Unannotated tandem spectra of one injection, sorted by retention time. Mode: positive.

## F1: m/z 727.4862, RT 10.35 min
strong (>30%): 184.075 226.954 228.209 267.283 269.219 274.919 279.270 287.121 330.277 361.271 364.265 367.278 399.239 464.242 466.860 484.283 521.903 537.918 564.946 583.513 617.524 621.428 645.330 657.376 685.219 724.523 725.437 725.521

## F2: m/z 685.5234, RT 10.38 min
strong (>30%): 617.511 618.510 683.437
medium (5-30%): 219.208 265.970 277.922 291.224 301.157 313.266 337.281 362.921 423.273 453.324 455.270 472.909 504.314 530.440 547.087 597.327 597.442 618.440 618.574 620.535 621.417 625.944 638.459 643.294 683.604

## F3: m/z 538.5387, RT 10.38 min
strong (>30%): 264.268 265.272 520.510 521.516
medium (5-30%): 122.111 130.866 158.962 217.242 226.954 236.239 252.267 253.273 258.282 272.256 282.278 283.282 299.071 370.043 404.935 453.792 468.301 490.495 502.494 503.497 507.312 522.507 523.499 535.324

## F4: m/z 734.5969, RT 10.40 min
strong (>30%): 184.074
medium (5-30%): 124.999 144.828 158.964 171.800 226.950 259.079 289.120 294.940 339.282 343.067 352.883 362.924 375.327 459.188 481.231 537.912 560.486 576.504 597.271 669.465 670.596 731.408 731.532 732.422 732.542
weak (<5%): 575.506 730.465

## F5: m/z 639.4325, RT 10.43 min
strong (>30%): 103.045 195.119 197.111 214.054 227.089 283.263 292.254 298.971 339.289 340.291 345.130 362.928 368.391 401.950 416.201 420.229 436.268 500.207 501.311 531.788 549.476 569.311 569.371 570.395 575.368 603.535 637.377 637.412

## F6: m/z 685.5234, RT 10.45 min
strong (>30%): 617.514 618.521 683.435
medium (5-30%): 216.910 223.166 226.951 257.097 275.126 313.277 318.003 345.903 416.884 504.332 526.649 546.385 561.487 565.849 575.635 610.781 617.946 618.322 619.525 666.853 680.553 681.363 681.456 682.412 682.698

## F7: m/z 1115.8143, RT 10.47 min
strong (>30%): 569.377
medium (5-30%): 226.950 362.909 457.250 458.255 570.383 571.295 571.383 617.513 627.847 759.543
weak (<5%): 158.969 179.976 323.186 369.982 378.197 378.831 503.059 555.659 573.213 610.422 618.505 618.782 723.471 733.529 756.531 798.611 819.486

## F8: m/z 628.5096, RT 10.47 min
strong (>30%): 560.500 561.506
medium (5-30%): 180.960 242.924 254.089 257.998 264.260 323.211 325.199 361.263 362.925 372.085 372.224 375.200 424.888 497.235 505.195 517.204 528.253 559.032 559.323 561.560 562.510 564.516 571.310 572.751 625.382 626.382

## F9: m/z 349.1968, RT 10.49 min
strong (>30%): 141.093 151.097 159.967 165.082 166.201 171.146 199.065 208.157 212.993 215.118 223.030 232.978 261.126 265.228 297.741 303.706 318.162 331.112 347.077 347.134 347.170 347.209 347.299

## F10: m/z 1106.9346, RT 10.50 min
strong (>30%): 560.500 561.504
medium (5-30%): 165.018 175.974 207.097 226.950 294.933 295.107 305.141 325.019 362.930 440.943 458.263 509.254 512.757 538.101 547.404 548.400 563.547 566.888 567.232 569.380 570.378 571.396 612.906 782.567 808.583 1041.415

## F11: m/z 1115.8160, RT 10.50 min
strong (>30%): 569.379 570.384
medium (5-30%): 226.953 362.924 403.115 430.905 457.259 571.385
weak (<5%): 129.983 230.924 253.873 306.149 394.913 441.278 442.298 518.254 537.266 538.743 568.534 568.863 617.527 617.570 756.540 757.559 758.583 792.864 974.801 1000.724

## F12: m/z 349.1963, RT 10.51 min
strong (>30%): 173.080 210.073 217.109 228.271 260.021 270.097 291.730 307.839 308.272 318.162 329.297 347.095 347.133 347.157 347.217

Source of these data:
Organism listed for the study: Homo sapiens
Instrument: maXis
Preparation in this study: Samples extracted with ethyl acetate or methanol; analysed by LC-MS/MS on a maXis qTOF instrument.
Clinical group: cystic fibrosis
Extract: methanol
Title: Lung cysticFibrosis tandemMS
